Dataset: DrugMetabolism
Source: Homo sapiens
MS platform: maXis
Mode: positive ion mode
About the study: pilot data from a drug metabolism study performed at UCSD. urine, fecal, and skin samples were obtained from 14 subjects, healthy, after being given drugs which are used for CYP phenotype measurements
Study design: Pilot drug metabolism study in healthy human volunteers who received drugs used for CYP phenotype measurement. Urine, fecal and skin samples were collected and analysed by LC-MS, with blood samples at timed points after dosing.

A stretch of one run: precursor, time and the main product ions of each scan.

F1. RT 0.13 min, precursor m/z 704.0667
84.082 | 4; 464.817 | 3;
515.992 | 3; 643.516 | 2;
644.009 | 100; 645.011 | 15;
646.039 | 3; 648.537 | 2

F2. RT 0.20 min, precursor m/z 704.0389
510.862 | 3; 602.027 | 3;
644.010 | 100; 645.018 | 13;
646.007 | 5

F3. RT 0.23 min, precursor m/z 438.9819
80.947 | 12; 138.906 | 11;
206.894 | 9; 256.819 | 12;
258.816 | 8; 311.857 | 7;
381.019 | 22; 403.007 | 100;
404.004 | 17; 405.010 | 7

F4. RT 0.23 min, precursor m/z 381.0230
80.947 | 19; 198.859 | 6;
199.988 | 10; 200.857 | 5;
203.051 | 100; 207.015 | 6;
214.890 | 4; 216.889 | 4;
323.016 | 6; 381.023 | 49

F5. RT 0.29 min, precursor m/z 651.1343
203.053 | 6; 269.047 | 6;
315.079 | 100; 316.083 | 15;
337.060 | 3; 359.041 | 78;
360.044 | 6; 381.028 | 5;
403.005 | 13; 651.135 | 25

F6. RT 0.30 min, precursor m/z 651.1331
203.051 | 3; 269.047 | 5;
301.042 | 4; 315.078 | 100;
316.081 | 16; 359.043 | 73;
360.043 | 9; 381.021 | 6;
403.007 | 8; 651.137 | 18

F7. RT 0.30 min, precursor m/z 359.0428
134.022 | 3; 199.989 | 3;
204.025 | 4; 255.033 | 6;
257.041 | 3; 269.047 | 14;
270.049 | 6; 301.038 | 5;
315.047 | 3; 359.042 | 100

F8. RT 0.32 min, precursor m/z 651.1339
203.052 | 7; 269.047 | 6;
315.079 | 100; 316.082 | 8;
337.057 | 10; 353.032 | 4;
359.042 | 85; 360.051 | 10;
438.983 | 7; 651.138 | 26

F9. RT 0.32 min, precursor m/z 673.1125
203.053 | 7; 315.078 | 67;
337.057 | 30; 338.060 | 9;
359.044 | 10; 376.019 | 8;
381.029 | 55; 418.976 | 7;
544.949 | 6; 673.114 | 100

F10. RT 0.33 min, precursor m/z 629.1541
217.055 | 2; 315.081 | 11;
336.997 | 3; 337.060 | 100;
338.062 | 13; 537.012 | 2;
629.153 | 6

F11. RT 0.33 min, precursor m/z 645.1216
203.051 | 10; 206.991 | 6;
219.027 | 9; 315.081 | 13;
337.056 | 15; 353.029 | 100;
354.036 | 12; 359.052 | 8;
375.019 | 6; 645.117 | 14

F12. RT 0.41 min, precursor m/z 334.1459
80.948 | 13; 131.999 | 14;
203.051 | 100; 204.021 | 12;
204.048 | 30; 214.062 | 11;
233.000 | 15; 245.070 | 12;
279.056 | 18; 317.053 | 11

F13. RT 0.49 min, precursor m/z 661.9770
165.998 | 13; 219.025 | 10;
238.851 | 10; 308.973 | 10;
344.889 | 13; 481.999 | 9;
549.405 | 9; 622.016 | 32;
659.981 | 100; 661.980 | 16

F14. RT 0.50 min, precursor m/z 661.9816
226.050 | 10; 315.076 | 31;
351.975 | 12; 440.984 | 9;
478.986 | 17; 533.372 | 15;
622.016 | 12; 622.055 | 14;
659.981 | 100; 661.977 | 11

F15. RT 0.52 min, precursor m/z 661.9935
315.073 | 10; 366.808 | 7;
368.971 | 6; 405.824 | 5;
475.993 | 5; 478.993 | 7;
528.047 | 6; 622.031 | 14;
659.938 | 9; 659.984 | 100

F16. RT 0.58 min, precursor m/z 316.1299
156.022 | 30; 166.073 | 29;
182.042 | 100; 192.938 | 37;
196.097 | 42; 203.050 | 30;
271.894 | 26

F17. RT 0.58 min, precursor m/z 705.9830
387.999 | 5; 513.033 | 5;
566.718 | 5; 602.011 | 6;
634.582 | 5; 643.940 | 8;
644.004 | 100; 645.018 | 23;
662.874 | 5; 705.977 | 10

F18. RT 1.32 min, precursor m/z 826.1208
146.058 | 5; 159.086 | 4;
188.070 | 32; 203.188 | 4;
205.096 | 21; 249.038 | 4;
491.103 | 4; 622.031 | 100;
623.034 | 7; 649.559 | 5

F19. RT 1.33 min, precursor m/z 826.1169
188.068 | 14; 205.095 | 23;
206.097 | 7; 249.063 | 4;
249.107 | 4; 559.009 | 4;
622.034 | 100; 623.046 | 14;
624.019 | 5; 644.005 | 8

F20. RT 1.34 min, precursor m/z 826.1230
188.072 | 12; 205.096 | 51;
206.099 | 4; 249.062 | 6;
316.107 | 4; 413.970 | 4;
455.993 | 5; 539.999 | 5;
622.029 | 100; 623.036 | 12

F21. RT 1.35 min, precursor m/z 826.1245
131.876 | 3; 188.066 | 17;
205.096 | 39; 206.099 | 12;
444.905 | 3; 622.030 | 100;
622.126 | 3; 623.028 | 16;
624.048 | 3; 644.031 | 4

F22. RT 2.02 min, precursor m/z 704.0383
400.899 | 4; 500.727 | 3;
565.952 | 3; 582.024 | 4;
602.017 | 13; 612.769 | 4;
625.711 | 4; 644.014 | 100;
645.025 | 12; 647.014 | 3

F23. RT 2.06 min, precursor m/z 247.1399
118.064 | 9; 144.077 | 10;
146.058 | 12; 188.070 | 100;
189.071 | 14; 189.088 | 11

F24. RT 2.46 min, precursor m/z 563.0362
158.958 | 9; 160.058 | 7;
292.939 | 12; 293.012 | 100;
293.100 | 6; 294.011 | 14;
295.009 | 26; 311.017 | 10;
314.993 | 9; 502.926 | 7

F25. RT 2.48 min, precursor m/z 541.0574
156.010 | 32; 189.090 | 8;
215.136 | 8; 271.033 | 100;
273.027 | 11; 281.097 | 7;
314.992 | 9; 327.993 | 9;
384.984 | 9; 537.784 | 10

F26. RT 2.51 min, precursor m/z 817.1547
107.967 | 9; 136.048 | 10;
196.128 | 100; 254.932 | 10;
314.993 | 11; 644.014 | 31;
699.962 | 9; 740.802 | 11;
792.353 | 10; 797.997 | 9

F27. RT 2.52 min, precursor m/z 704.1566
158.967 | 6; 201.129 | 6;
274.093 | 12; 531.546 | 6;
572.511 | 6; 644.011 | 100;
645.020 | 23; 646.016 | 9;
672.409 | 6; 691.522 | 7

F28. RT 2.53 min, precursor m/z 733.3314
201.080 | 11; 234.934 | 10;
359.117 | 13; 389.140 | 19;
561.167 | 15; 645.340 | 33;
690.334 | 9; 691.231 | 9;
706.307 | 12; 733.335 | 100

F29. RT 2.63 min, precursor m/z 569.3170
86.095 | 8; 115.082 | 9;
173.129 | 7; 173.976 | 9;
228.140 | 7; 307.057 | 9;
360.901 | 10; 438.831 | 11;
525.149 | 7; 569.313 | 100

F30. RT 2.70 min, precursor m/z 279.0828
80.947 | 8; 149.022 | 9;
159.064 | 5; 212.016 | 10;
218.100 | 10; 220.059 | 6;
228.050 | 10; 261.069 | 23;
262.068 | 6; 279.079 | 100

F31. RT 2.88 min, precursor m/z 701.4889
120.081 | 5; 177.083 | 5;
296.992 | 6; 372.927 | 6;
513.868 | 5; 641.816 | 5;
643.924 | 4; 644.013 | 100;
645.042 | 14; 701.497 | 29

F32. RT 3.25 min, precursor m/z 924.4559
102.055 | 85; 120.079 | 57;
136.077 | 100; 159.093 | 53;
226.154 | 81; 229.112 | 65;
373.207 | 83; 687.376 | 89;
786.428 | 72; 917.468 | 64

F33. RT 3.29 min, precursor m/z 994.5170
136.076 | 25; 223.106 | 26;
938.642 | 29; 955.879 | 28;
986.785 | 38; 992.152 | 42;
992.283 | 100; 992.458 | 42;
992.567 | 34; 992.638 | 43

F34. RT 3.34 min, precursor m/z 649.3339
156.100 | 14; 158.908 | 7;
173.123 | 8; 219.132 | 100;
220.138 | 6; 448.232 | 5;
569.198 | 5; 605.339 | 5;
606.349 | 6; 649.332 | 25

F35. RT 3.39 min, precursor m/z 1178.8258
120.079 | 22; 138.053 | 21;
204.083 | 74; 217.083 | 26;
274.092 | 100; 292.106 | 46;
1139.576 | 22; 1148.807 | 24;
1166.415 | 24; 1178.813 | 32

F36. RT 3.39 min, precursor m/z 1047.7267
186.078 | 17; 204.088 | 21;
256.091 | 16; 274.090 | 100;
292.106 | 31; 685.842 | 16;
895.076 | 17; 1036.226 | 19;
1036.376 | 22; 1046.060 | 18

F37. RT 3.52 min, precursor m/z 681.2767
226.119 | 11; 299.137 | 30;
300.145 | 12; 429.171 | 100;
482.188 | 19; 564.715 | 11;
580.838 | 10; 639.037 | 11;
649.244 | 10; 681.271 | 18

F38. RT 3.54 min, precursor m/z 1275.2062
230.109 | 58; 358.170 | 81;
761.408 | 57; 874.490 | 60;
1168.013 | 92; 1174.260 | 69;
1194.656 | 73; 1262.109 | 90;
1267.780 | 66; 1275.200 | 100

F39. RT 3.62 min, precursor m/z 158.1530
102.090 | 14; 153.949 | 4;
158.151 | 100

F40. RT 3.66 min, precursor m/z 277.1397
80.947 | 9; 180.078 | 9;
222.905 | 4; 229.997 | 6;
254.013 | 6; 275.277 | 13;
277.139 | 100

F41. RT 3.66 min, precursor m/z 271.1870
82.074 | 7; 125.133 | 8;
195.137 | 8; 212.944 | 8;
236.172 | 10; 248.124 | 7;
254.793 | 8; 255.166 | 6;
256.177 | 5; 271.190 | 100

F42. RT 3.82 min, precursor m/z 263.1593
83.021 | 8; 83.083 | 10;
242.012 | 5; 263.160 | 100

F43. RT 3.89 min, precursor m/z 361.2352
80.947 | 13; 144.984 | 9;
158.085 | 14; 239.054 | 9;
282.983 | 10; 298.027 | 9;
311.012 | 10; 343.202 | 12;
344.236 | 10; 361.233 | 100

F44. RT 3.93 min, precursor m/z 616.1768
186.960 | 8; 229.918 | 9;
333.130 | 7; 335.209 | 8;
449.038 | 7; 477.977 | 7;
498.147 | 6; 557.160 | 14;
558.158 | 16; 616.174 | 100

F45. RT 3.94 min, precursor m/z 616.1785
285.946 | 6; 331.944 | 7;
352.018 | 6; 441.172 | 7;
458.761 | 6; 540.004 | 6;
557.154 | 14; 558.156 | 6;
614.190 | 12; 616.174 | 100

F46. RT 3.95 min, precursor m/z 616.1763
80.948 | 5; 165.005 | 5;
198.864 | 5; 265.942 | 5;
481.110 | 5; 498.150 | 9;
503.016 | 5; 557.159 | 9;
558.163 | 9; 616.173 | 100

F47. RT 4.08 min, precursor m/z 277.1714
80.945 | 100; 81.069 | 29;
83.019 | 21; 99.985 | 21;
121.100 | 22; 189.079 | 24;
194.933 | 24; 223.159 | 25;
234.994 | 23; 243.138 | 25

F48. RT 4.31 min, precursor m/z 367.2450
82.939 | 9; 127.030 | 13;
198.975 | 10; 239.116 | 10;
298.892 | 15; 333.254 | 13;
335.227 | 12; 365.097 | 16;
365.257 | 10; 367.245 | 100

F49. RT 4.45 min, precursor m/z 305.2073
80.947 | 5; 114.093 | 5;
191.023 | 7; 265.128 | 3;
277.975 | 7; 283.900 | 6;
289.934 | 5; 305.209 | 100

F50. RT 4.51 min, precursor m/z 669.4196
321.244 | 11; 408.923 | 11;
477.210 | 11; 488.785 | 10;
492.845 | 9; 522.703 | 11;
566.966 | 11; 568.702 | 10;
641.247 | 10; 669.418 | 100

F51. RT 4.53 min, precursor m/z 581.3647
96.915 | 6; 123.986 | 5;
257.139 | 5; 297.129 | 11;
369.303 | 6; 449.880 | 5;
467.122 | 7; 512.961 | 8;
525.911 | 8; 581.364 | 100

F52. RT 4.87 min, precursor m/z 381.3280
80.947 | 7; 101.984 | 8;
149.094 | 7; 151.109 | 7;
153.092 | 8; 156.948 | 7;
169.069 | 7; 249.001 | 8;
343.218 | 10; 381.330 | 100

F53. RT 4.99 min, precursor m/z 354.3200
99.062 | 29; 115.091 | 19;
117.074 | 26; 295.284 | 20;
313.294 | 38; 314.294 | 28;
331.301 | 100; 332.311 | 21;
349.310 | 25; 354.322 | 32

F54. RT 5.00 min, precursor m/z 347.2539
80.947 | 7; 85.101 | 5;
158.967 | 6; 187.992 | 9;
199.012 | 7; 218.906 | 5;
287.200 | 7; 299.242 | 6;
309.105 | 7; 347.253 | 100

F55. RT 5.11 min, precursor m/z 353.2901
95.016 | 19; 99.067 | 10;
161.105 | 11; 163.118 | 14;
253.234 | 10; 284.252 | 10;
313.292 | 36; 317.280 | 12;
331.301 | 100; 349.315 | 24

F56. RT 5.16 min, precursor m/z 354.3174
75.025 | 13; 77.005 | 17;
99.061 | 17; 131.092 | 19;
313.296 | 28; 314.296 | 15;
331.299 | 100; 332.299 | 16;
349.307 | 13; 354.323 | 21

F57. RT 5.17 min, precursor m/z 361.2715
80.946 | 9; 188.990 | 5;
226.016 | 7; 247.156 | 7;
301.837 | 5; 313.322 | 7;
330.106 | 7; 358.300 | 7;
361.271 | 100

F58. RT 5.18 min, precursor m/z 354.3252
99.059 | 11; 113.077 | 16;
195.178 | 11; 257.233 | 13;
313.286 | 23; 314.293 | 20;
331.304 | 100; 332.297 | 19;
338.345 | 22; 349.324 | 15

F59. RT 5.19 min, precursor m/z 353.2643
77.005 | 16; 97.099 | 16;
113.076 | 27; 117.073 | 17;
146.016 | 12; 149.100 | 15;
161.104 | 14; 313.288 | 25;
331.302 | 100; 353.263 | 53

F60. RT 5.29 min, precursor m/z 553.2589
124.118 | 32; 166.095 | 30;
175.982 | 31; 399.171 | 27;
457.356 | 26; 515.341 | 36;
550.345 | 28; 550.631 | 100;
551.405 | 32; 551.626 | 99

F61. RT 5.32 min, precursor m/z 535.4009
110.100 | 19; 254.148 | 19;
271.208 | 27; 283.184 | 25;
311.226 | 19; 339.255 | 55;
340.258 | 37; 533.272 | 28;
533.410 | 25; 535.400 | 100

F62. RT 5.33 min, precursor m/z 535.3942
95.088 | 10; 143.000 | 9;
157.117 | 16; 163.073 | 10;
283.184 | 18; 339.250 | 61;
502.293 | 13; 503.414 | 10;
533.378 | 25; 535.401 | 100

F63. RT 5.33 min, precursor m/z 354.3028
113.076 | 12; 125.134 | 8;
147.081 | 23; 149.096 | 8;
245.227 | 7; 297.278 | 7;
313.291 | 22; 331.300 | 100;
332.297 | 14; 332.310 | 16

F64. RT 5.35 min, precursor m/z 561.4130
163.145 | 8; 282.265 | 16;
310.309 | 11; 338.174 | 8;
450.234 | 7; 527.342 | 8;
559.343 | 12; 559.389 | 25;
559.507 | 9; 561.421 | 100

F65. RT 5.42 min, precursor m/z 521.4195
97.099 | 26; 129.054 | 41;
223.170 | 32; 379.281 | 56;
391.354 | 49; 405.370 | 83;
485.398 | 25; 503.408 | 68;
504.416 | 33; 521.426 | 100

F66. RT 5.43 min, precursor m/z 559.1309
225.045 | 7; 281.171 | 12;
283.191 | 5; 301.216 | 7;
337.232 | 7; 339.257 | 8;
373.093 | 8; 383.172 | 6;
557.375 | 10; 559.129 | 100

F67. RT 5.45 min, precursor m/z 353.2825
77.006 | 9; 99.062 | 15;
111.114 | 10; 113.076 | 15;
126.132 | 11; 127.093 | 10;
313.286 | 34; 331.298 | 100;
332.303 | 12; 353.283 | 25

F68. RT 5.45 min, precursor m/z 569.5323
184.895 | 9; 207.097 | 4;
284.287 | 7; 310.319 | 6;
533.325 | 5; 537.423 | 5;
552.538 | 6; 554.519 | 5;
566.451 | 5; 569.534 | 100

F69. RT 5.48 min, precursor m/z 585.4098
123.043 | 10; 189.003 | 8;
197.084 | 9; 299.135 | 16;
361.230 | 100; 454.222 | 8;
546.999 | 8; 547.291 | 11;
569.328 | 8; 585.407 | 66

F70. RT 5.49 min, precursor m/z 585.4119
80.947 | 12; 175.005 | 16;
188.979 | 20; 247.036 | 17;
264.934 | 12; 283.268 | 15;
361.226 | 100; 368.788 | 17;
567.438 | 14; 583.399 | 16

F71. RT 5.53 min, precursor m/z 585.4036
181.155 | 11; 214.004 | 11;
274.017 | 12; 299.136 | 14;
361.229 | 100; 362.232 | 34;
381.294 | 13; 567.401 | 11;
583.397 | 18; 585.410 | 94

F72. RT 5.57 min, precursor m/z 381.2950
123.043 | 4; 143.089 | 3;
193.084 | 4; 195.064 | 4;
198.037 | 4; 279.084 | 4;
361.219 | 4; 368.234 | 5;
379.154 | 4; 381.297 | 100

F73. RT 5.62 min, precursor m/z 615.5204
157.118 | 31; 281.246 | 78;
299.260 | 100; 339.238 | 30;
360.312 | 30; 381.286 | 38;
538.324 | 30; 541.282 | 29;
613.306 | 46; 613.452 | 69

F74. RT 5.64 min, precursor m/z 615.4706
127.113 | 20; 173.118 | 25;
200.008 | 29; 299.262 | 52;
339.248 | 19; 353.136 | 19;
357.086 | 21; 438.165 | 21;
531.199 | 21; 613.441 | 100

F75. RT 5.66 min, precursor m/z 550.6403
167.104 | 78; 183.044 | 80;
184.890 | 85; 209.153 | 100;
233.196 | 83; 241.198 | 93;
258.812 | 93; 426.817 | 85;
495.406 | 96; 548.357 | 78

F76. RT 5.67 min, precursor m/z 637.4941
109.102 | 77; 213.070 | 65;
255.057 | 83; 262.110 | 96;
276.038 | 65; 309.275 | 100;
356.259 | 73; 408.846 | 69;
583.319 | 79; 635.442 | 71

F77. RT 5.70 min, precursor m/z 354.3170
82.949 | 10; 109.099 | 10;
147.079 | 14; 225.142 | 9;
295.277 | 11; 313.291 | 32;
331.299 | 100; 332.303 | 36;
349.315 | 22; 354.317 | 56

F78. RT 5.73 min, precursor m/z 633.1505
226.059 | 3; 301.054 | 3;
355.074 | 2; 356.065 | 4;
357.061 | 5; 359.062 | 4;
371.103 | 5; 373.100 | 5;
375.108 | 2; 633.150 | 100

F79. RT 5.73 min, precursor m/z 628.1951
223.063 | 35; 267.000 | 19;
285.008 | 35; 297.082 | 22;
355.070 | 100; 356.068 | 39;
359.025 | 19; 371.100 | 82;
372.101 | 33; 445.119 | 18

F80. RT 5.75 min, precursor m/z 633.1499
223.064 | 4; 224.060 | 2;
357.062 | 5; 360.034 | 3;
371.098 | 6; 372.102 | 2;
373.098 | 4; 447.121 | 3;
448.119 | 2; 633.149 | 100

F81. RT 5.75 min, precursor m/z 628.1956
223.061 | 29; 225.043 | 24;
285.008 | 26; 297.082 | 30;
355.069 | 84; 356.066 | 29;
357.070 | 20; 359.030 | 17;
371.102 | 100; 372.099 | 35

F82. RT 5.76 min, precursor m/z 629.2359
285.010 | 3; 286.008 | 4;
331.102 | 100; 332.104 | 21;
343.102 | 52; 344.109 | 10;
345.095 | 4; 356.179 | 4;
371.098 | 10; 629.238 | 49

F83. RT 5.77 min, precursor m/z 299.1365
129.030 | 10; 144.060 | 12;
212.130 | 12; 227.112 | 12;
242.149 | 14; 254.114 | 11;
258.864 | 15; 271.140 | 12;
272.145 | 16; 299.138 | 100

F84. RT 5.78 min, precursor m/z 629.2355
331.101 | 100; 332.072 | 4;
332.105 | 14; 333.106 | 8;
343.102 | 40; 355.065 | 8;
372.098 | 3; 608.384 | 3;
626.343 | 3; 629.232 | 50

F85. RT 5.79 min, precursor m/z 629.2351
224.065 | 3; 299.113 | 4;
331.103 | 100; 332.105 | 22;
343.101 | 22; 344.104 | 10;
349.239 | 2; 371.113 | 3;
598.895 | 3; 629.231 | 38

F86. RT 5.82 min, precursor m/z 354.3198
75.028 | 23; 94.902 | 11;
95.016 | 11; 147.084 | 15;
295.276 | 23; 296.283 | 13;
313.291 | 41; 331.302 | 100;
332.305 | 48; 354.320 | 38

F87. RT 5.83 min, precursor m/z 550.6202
129.091 | 61; 133.095 | 61;
377.342 | 71; 387.178 | 59;
437.293 | 70; 446.919 | 61;
460.379 | 62; 519.347 | 77;
526.895 | 59; 548.456 | 100

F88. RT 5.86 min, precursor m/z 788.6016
184.072 | 100; 257.930 | 8;
312.127 | 8; 488.378 | 7;
518.670 | 8; 617.480 | 11;
638.141 | 8; 753.332 | 8;
785.654 | 9; 788.604 | 14

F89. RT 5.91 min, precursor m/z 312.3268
189.895 | 9; 228.972 | 5;
266.978 | 12; 312.324 | 100

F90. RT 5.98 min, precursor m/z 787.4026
184.073 | 63; 185.075 | 12;
275.937 | 12; 339.251 | 20;
395.145 | 15; 619.498 | 100;
620.493 | 26; 641.459 | 14;
715.155 | 12; 787.401 | 14

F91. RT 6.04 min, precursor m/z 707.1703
267.108 | 4; 300.061 | 6;
355.064 | 4; 356.062 | 7;
357.050 | 6; 371.107 | 8;
447.116 | 7; 537.243 | 4;
642.727 | 4; 707.168 | 100

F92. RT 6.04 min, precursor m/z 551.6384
80.949 | 18; 254.222 | 10;
279.231 | 10; 280.261 | 12;
309.253 | 11; 311.314 | 11;
367.826 | 9; 377.337 | 14;
549.404 | 15; 551.634 | 100

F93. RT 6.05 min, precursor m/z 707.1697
207.027 | 1; 297.082 | 3;
301.059 | 2; 357.073 | 2;
371.096 | 2; 372.104 | 2;
373.099 | 4; 431.090 | 2;
447.117 | 2; 707.170 | 100

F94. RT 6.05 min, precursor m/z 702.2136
223.063 | 55; 285.006 | 32;
299.060 | 57; 355.067 | 100;
357.065 | 56; 371.098 | 86;
372.104 | 35; 373.109 | 47;
429.085 | 47; 445.117 | 85

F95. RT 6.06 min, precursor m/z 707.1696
356.078 | 1; 357.067 | 1;
371.103 | 2; 372.108 | 2;
373.101 | 3; 430.091 | 1;
431.089 | 2; 644.016 | 1;
705.563 | 1; 707.170 | 100

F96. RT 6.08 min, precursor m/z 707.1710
80.955 | 3; 298.079 | 3;
355.067 | 3; 360.026 | 4;
373.091 | 6; 374.881 | 3;
429.093 | 3; 446.124 | 3;
703.409 | 3; 707.166 | 100

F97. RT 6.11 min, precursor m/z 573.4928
205.063 | 11; 287.115 | 12;
435.086 | 10; 439.241 | 11;
460.784 | 11; 463.382 | 10;
503.850 | 16; 570.448 | 18;
570.998 | 11; 573.495 | 100

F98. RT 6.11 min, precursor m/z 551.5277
107.086 | 37; 158.959 | 41;
183.954 | 43; 207.114 | 38;
218.848 | 42; 282.284 | 100;
295.271 | 65; 296.262 | 57;
296.330 | 52; 298.344 | 46

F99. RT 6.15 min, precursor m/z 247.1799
80.948 | 6; 115.963 | 9;
124.086 | 100; 125.085 | 19;
152.170 | 10; 165.103 | 11;
180.952 | 9; 189.108 | 6;
199.986 | 7; 206.139 | 6

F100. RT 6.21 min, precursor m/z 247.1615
80.946 | 7; 124.086 | 100;
125.086 | 10; 129.987 | 5;
165.115 | 7; 189.116 | 7;
190.119 | 4; 206.144 | 7
